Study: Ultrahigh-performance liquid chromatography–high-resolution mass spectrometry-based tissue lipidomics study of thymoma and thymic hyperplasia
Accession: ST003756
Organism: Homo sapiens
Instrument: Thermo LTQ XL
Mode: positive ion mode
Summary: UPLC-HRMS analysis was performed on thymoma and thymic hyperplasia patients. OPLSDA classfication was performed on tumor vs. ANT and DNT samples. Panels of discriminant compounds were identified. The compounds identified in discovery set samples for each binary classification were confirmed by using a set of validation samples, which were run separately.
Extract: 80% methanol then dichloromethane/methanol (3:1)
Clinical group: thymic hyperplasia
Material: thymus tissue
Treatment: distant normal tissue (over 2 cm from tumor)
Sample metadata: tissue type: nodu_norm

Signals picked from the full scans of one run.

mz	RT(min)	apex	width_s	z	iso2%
130.122	16.32	3.2e3	61	-	-
823.676	16.34	1.4e4	7	1	-
839.651	16.34	6.7e3	7	1	-
970.782	16.34	4.3e3	8	-	-
844.708	16.35	9.3e3	5	1	-
813.633	16.35	3.4e3	6	1	-
849.692	16.37	1.7e4	8	1	19
865.667	16.37	7.9e3	7	1	-
173.201	16.37	4.3e3	69	-	-
892.794	16.39	9.3e3	15	1	-
724.679	16.39	4.7e3	19	-	-
280.263	16.39	4.0e3	20	-	-
1068.346	16.40	5.1e4	8	1	79
1097.378	16.40	1.4e4	7	1	49
1096.377	16.40	1.2e4	7	-	-
196.865	16.40	1.1e4	6	-	-
847.737	16.40	8.0e3	4	-	-
198.743	16.40	5.2e3	15	-	-
1001.833	16.40	4.1e3	13	-	-
901.722	16.42	3.5e4	8	1	18
917.697	16.42	1.4e4	9	1	-
891.682	16.42	1.3e4	9	-	-
897.807	16.42	9.9e3	4	-	-
871.790	16.42	6.3e3	10	-	-
794.972	16.42	5.3e3	23	-	-
897.698	16.42	5.0e3	5	-	-
938.797	16.42	3.7e3	11	-	-
102.869	16.44	4.7e4	8	-	-
875.708	16.44	2.7e4	9	1	15
755.694	16.44	1.7e4	15	-	-
953.832	16.44	7.5e3	11	-	-
897.732	16.44	7.1e3	8	1	-
908.767	16.44	4.9e3	6	-	-
224.195	16.44	4.7e3	6	-	-
980.861	16.44	4.6e3	8	-	-
724.716	16.44	3.2e3	17	-	-
150.112	16.44	3.1e3	39	-	-
102.091	16.45	6.1e4	42	-	-
897.722	16.45	7.1e3	5	1	-
972.799	16.45	6.1e3	19	-	-
871.714	16.45	5.7e3	8	1	-
236.113	16.45	4.7e3	12	-	-
112.075	16.45	4.3e3	47	-	-
912.782	16.45	4.0e3	14	-	-
100.089	16.45	3.8e3	6	-	-
852.763	16.45	3.7e3	46	-	-
105.200	16.45	3.7e3	4	-	-
954.848	16.45	3.5e3	7	1	-
914.776	16.45	3.4e3	13	-	-
244.191	16.45	3.2e3	36	-	-
224.956	16.45	3.0e3	82	-	-
925.730	16.45	2.9e3	9	1	-
974.814	16.47	4.0e4	7	1	-
102.421	16.47	1.2e4	4	-	-
892.685	16.47	5.5e3	9	-	-
925.717	16.47	4.7e3	8	1	-
217.691	16.47	3.9e3	8	-	-
174.127	16.47	3.6e3	25	-	-
951.738	16.47	3.0e3	4	-	-
756.697	16.49	4.1e3	17	-	-
429.246	16.49	3.8e3	5	-	-
706.705	16.49	3.4e3	10	-	-
712.679	16.49	3.2e3	13	-	-
776.749	16.49	3.1e3	20	-	-
919.704	16.49	3.0e3	12	-	-
754.690	16.50	3.9e4	13	-	-
778.762	16.50	6.1e3	10	1	-
700.625	16.50	3.5e3	14	-	-
618.112	16.50	3.5e3	5	-	-
158.964	16.50	3.4e3	11	-	-
804.779	16.52	2.0e4	6	1	13
849.836	16.52	1.7e4	5	1	-
294.982	16.52	3.6e3	15	-	-
823.821	16.52	3.4e3	6	-	-
738.695	16.52	3.1e3	10	1	-
588.605	16.52	3.1e3	10	-	-
624.627	16.52	2.9e3	12	-	-
811.675	16.54	4.7e3	8	1	-
818.745	16.54	3.8e3	5	-	-
785.661	16.54	3.2e3	13	-	-
863.708	16.55	4.1e3	5	-	-
934.782	16.55	3.7e3	7	-	-
884.769	16.57	5.4e4	7	1	-
912.799	16.57	2.6e4	7	1	20
214.089	16.57	1.5e4	127	-	-
105.424	16.57	9.6e3	10	-	-
102.129	16.57	6.5e3	14	-	-
925.777	16.57	5.2e3	15	-	-
1000.829	16.57	4.2e3	16	-	-
151.096	16.57	3.6e3	51	-	-
953.752	16.57	3.4e3	4	1	-
102.533	16.59	5.0e4	6	-	-
102.645	16.59	3.0e4	6	-	-
105.648	16.59	2.7e4	5	-	-
105.759	16.59	1.5e4	5	-	-
927.738	16.59	1.4e4	5	1	-
943.712	16.59	5.6e3	6	1	-
360.361	16.59	5.4e3	28	-	-
938.815	16.59	4.6e3	6	-	-
708.721	16.59	3.8e3	7	-	-
